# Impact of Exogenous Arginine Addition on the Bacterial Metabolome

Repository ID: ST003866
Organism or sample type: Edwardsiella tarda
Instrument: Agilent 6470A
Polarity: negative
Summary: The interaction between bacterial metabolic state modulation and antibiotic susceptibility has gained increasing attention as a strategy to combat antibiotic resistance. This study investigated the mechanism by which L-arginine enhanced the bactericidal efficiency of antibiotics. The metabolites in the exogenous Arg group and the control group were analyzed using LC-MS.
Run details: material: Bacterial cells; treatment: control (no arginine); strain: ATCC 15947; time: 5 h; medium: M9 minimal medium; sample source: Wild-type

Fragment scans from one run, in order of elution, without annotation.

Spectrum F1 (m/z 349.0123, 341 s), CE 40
strong (>30%): 128.9951 135.0300 140.9942 156.9897 161.0011 176.9961 181.0072 184.9843 197.0024 201.0143 204.9910 216.9891 219.7830 224.9975 245.0063 349.0135
medium (5-30%): 178.9918 329.0089

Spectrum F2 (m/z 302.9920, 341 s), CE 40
strong (>30%): 284.9742
medium (5-30%): 92.9944 111.0044 115.9193 116.9274 128.9952 132.9897 142.9915 154.9917 170.9864 174.9984 178.9917 198.9810 198.9995 216.9893 218.9863 268.9430 282.9823

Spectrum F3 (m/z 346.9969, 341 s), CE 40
strong (>30%): 68.9947 128.9953 156.9901 166.9920 176.9968 178.9924 183.0063 194.9867 197.0029 202.9926 203.0133 214.9934 218.9867 219.7629 222.9823 242.9866 262.9939 278.9836

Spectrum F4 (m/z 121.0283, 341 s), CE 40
strong (>30%): 121.0286
weak (<5%): 92.9945 93.0332 108.0204

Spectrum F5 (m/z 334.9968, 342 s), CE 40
strong (>30%): 116.9946 128.9954 166.9921 171.0051 182.9866 186.9981 202.9927 207.0055 210.9815 220.7739 230.9859 250.9921 334.9918
medium (5-30%): 68.9945 92.9946 190.9926 204.9895 232.9834

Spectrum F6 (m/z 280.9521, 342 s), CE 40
strong (>30%): 280.9525
medium (5-30%): 79.9561 130.9913
weak (<5%): 98.9543 116.9943 128.9946 149.0010 156.9895 164.9954 166.9918 168.9894 176.9958 197.0023 200.9968 232.9830 240.9886 260.9780 261.0035

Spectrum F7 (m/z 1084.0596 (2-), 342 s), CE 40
strong (>30%): 1084.0614
medium (5-30%): 180.0768 339.2022 452.2871 538.2981 636.3112 651.3834 652.3841 1053.0480 1062.0447 1062.5459 1063.0487 1075.0540 1075.5543 1076.0529
weak (<5%): 594.2900 1053.5482 1076.5581

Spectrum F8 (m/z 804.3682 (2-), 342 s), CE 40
strong (>30%): 130.0860 470.2286 795.3615 795.8626 804.3623
medium (5-30%): 127.0503 128.0340 151.0854 220.0217 238.0807 243.1690 373.2090 440.2275 471.2265 488.2416 610.3271 786.3568 1102.4946

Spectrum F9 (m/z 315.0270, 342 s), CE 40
strong (>30%): 116.9943 143.0102 166.9926 171.0051 178.9922 182.9870 186.9990 190.9914 191.0117 206.9869 210.9816 211.0186 226.9937 230.9864 234.9806 254.9855 274.9948 295.0053

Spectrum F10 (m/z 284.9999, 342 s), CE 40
strong (>30%): 116.9944 128.9950 132.9896 137.0009 146.9863 152.9957 154.9916 178.9921 180.9909 181.0082 200.9972 216.9897 220.9837 244.9817 264.9890 267.0183 268.9420 285.0019

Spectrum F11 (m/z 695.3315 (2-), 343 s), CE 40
strong (>30%): 130.0861 470.2284 686.3269 695.3271
medium (5-30%): 96.0077 98.0233 127.0504 238.0831 362.1684 440.2264 474.2046 488.2404 610.3337 676.8291 677.3145 677.8316 686.8273 884.4119

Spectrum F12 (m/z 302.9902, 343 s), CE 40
strong (>30%): 159.0441 284.9740
medium (5-30%): 92.9944 128.9955 142.9915 154.9913 166.9924 170.9862 178.9913 179.0111 198.9809 199.0000 216.9892 235.0605 262.9954 268.9428 282.9773 285.9756

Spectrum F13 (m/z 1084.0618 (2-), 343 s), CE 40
strong (>30%): 1084.0620
medium (5-30%): 180.0765 339.2038 452.2877 538.2991 636.3104 651.3835 652.3856 1053.0424 1053.5485 1062.0437 1062.5450 1063.0447 1075.0549 1075.5544 1076.0524
weak (<5%): 594.2875 637.3127

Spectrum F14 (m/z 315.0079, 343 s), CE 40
strong (>30%): 171.0052 191.0116 315.0068
medium (5-30%): 68.9946 116.9944 150.9990 166.9919 178.9923 182.9864 186.9983 206.9864 211.0187 213.0145 230.9853 234.9803 254.9873 274.9919 295.0036

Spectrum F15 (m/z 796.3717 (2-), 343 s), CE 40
strong (>30%): 130.0861 470.2292 787.3655 787.8672 796.3702
medium (5-30%): 127.0501 128.0338 151.0860 238.0814 242.1161 373.2098 440.2280 471.2301 482.2699 488.2374 610.3293 778.3580 1086.4872

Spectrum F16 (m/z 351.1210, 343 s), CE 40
strong (>30%): 183.1017
medium (5-30%): 78.9578 115.9190 130.9431 131.0700 140.9946 153.0916 154.9915 155.1069 167.0108 178.9918 182.9870 198.9983 206.9867 226.9932 246.9997 267.0085 351.1165

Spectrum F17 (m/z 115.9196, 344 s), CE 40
strong (>30%): 99.9246 115.9197
weak (<5%): 100.9247

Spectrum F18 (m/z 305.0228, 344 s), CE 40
strong (>30%): 116.9274 154.9915 161.0009 181.0075 220.9835
medium (5-30%): 92.9943 140.9945 146.9598 174.9551 178.9922 192.9887 201.0140 216.9897 240.9879 244.9815 264.9871 286.9701 305.0231

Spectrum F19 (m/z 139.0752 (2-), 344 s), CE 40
strong (>30%): 139.0753
medium (5-30%): 111.0071 221.4220
weak (<5%): 68.0127 69.6503 70.0286 81.0758 90.9983 110.7619 110.8944 111.0796 124.9624 149.0325 210.9938

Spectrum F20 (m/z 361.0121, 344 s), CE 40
strong (>30%): 83.0489 140.9950 161.0012 168.9900 173.0013 188.9959 193.0082 199.0007 209.0027 216.9894 220.0610 228.9882 236.9967 252.9893 257.0049 340.9912
medium (5-30%): 204.9886 213.0149

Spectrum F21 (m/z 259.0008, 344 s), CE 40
strong (>30%): 154.9915 174.9979 259.0022
medium (5-30%): 102.9475 142.9916 146.9376 190.9925 192.9885 195.0046 198.9819 199.0007 218.9878 220.2456 238.9930
weak (<5%): 116.9946 171.0057 178.9931 190.9278

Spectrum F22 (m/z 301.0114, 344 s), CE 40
strong (>30%): 128.9946 147.0440 156.9897 165.0546 176.9960 197.0024 217.0092
medium (5-30%): 116.9947 149.0007 166.9918 169.0074 194.9871 216.9887 232.9826 233.0429 260.9745 280.9863 282.9963

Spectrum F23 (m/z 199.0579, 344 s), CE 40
strong (>30%): 131.0702
medium (5-30%): 85.0646 104.9945 115.9194 130.9429 132.9893 178.9921
weak (<5%): 170.9868

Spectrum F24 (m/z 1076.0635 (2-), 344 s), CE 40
strong (>30%): 1076.0619
medium (5-30%): 180.0768 339.2032 452.2876 538.2989 636.3108 651.3832 652.3842 1045.0420 1045.5403 1054.0470 1054.5485 1055.0452 1067.0564 1067.5563 1068.0574
weak (<5%): 222.1242 594.2885

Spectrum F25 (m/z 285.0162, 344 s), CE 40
strong (>30%): 116.9944 128.9953 131.0703 132.9894 137.0012 146.9861 154.9917 161.0012 178.9915 180.9904 181.0080 200.9971 216.9889 220.9837 224.9970 244.9820 264.9882 268.9425

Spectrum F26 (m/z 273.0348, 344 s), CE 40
strong (>30%): 169.0072 205.0475
medium (5-30%): 92.9944 116.9946 128.9945 149.0007 166.9915 189.0137 192.9909 204.9899 208.9838 209.0206 212.9971 232.9816 233.0079 252.9907 253.0118
weak (<5%): 142.9914

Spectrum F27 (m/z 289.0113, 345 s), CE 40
strong (>30%): 116.9943 128.9955 135.0053 154.9912 155.0113 164.9959 185.0021 289.0153
medium (5-30%): 111.0051 114.9988 200.9967 205.0091 225.0173 228.9897 240.9881 248.9999 268.9842 269.0134

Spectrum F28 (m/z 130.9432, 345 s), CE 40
strong (>30%): 85.0647 115.9195
medium (5-30%): 100.9323 116.9196
weak (<5%): 69.0334 86.0677

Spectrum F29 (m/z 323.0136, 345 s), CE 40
strong (>30%): 116.9274 178.9917 198.9986
medium (5-30%): 92.9947 128.9952 142.9920 171.0056 183.0660 192.9891 214.9934 216.9893 219.0058 239.0132 242.9886 254.9880 262.9958 282.9824 302.9889

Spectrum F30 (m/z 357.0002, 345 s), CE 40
strong (>30%): 78.9577 130.0861 204.9891 232.9817 255.0517
medium (5-30%): 116.9947 140.9956 146.9863 161.0012 178.9925 186.9989 188.9966 199.1809 209.0020 225.1593 252.9903 268.9841 316.9847
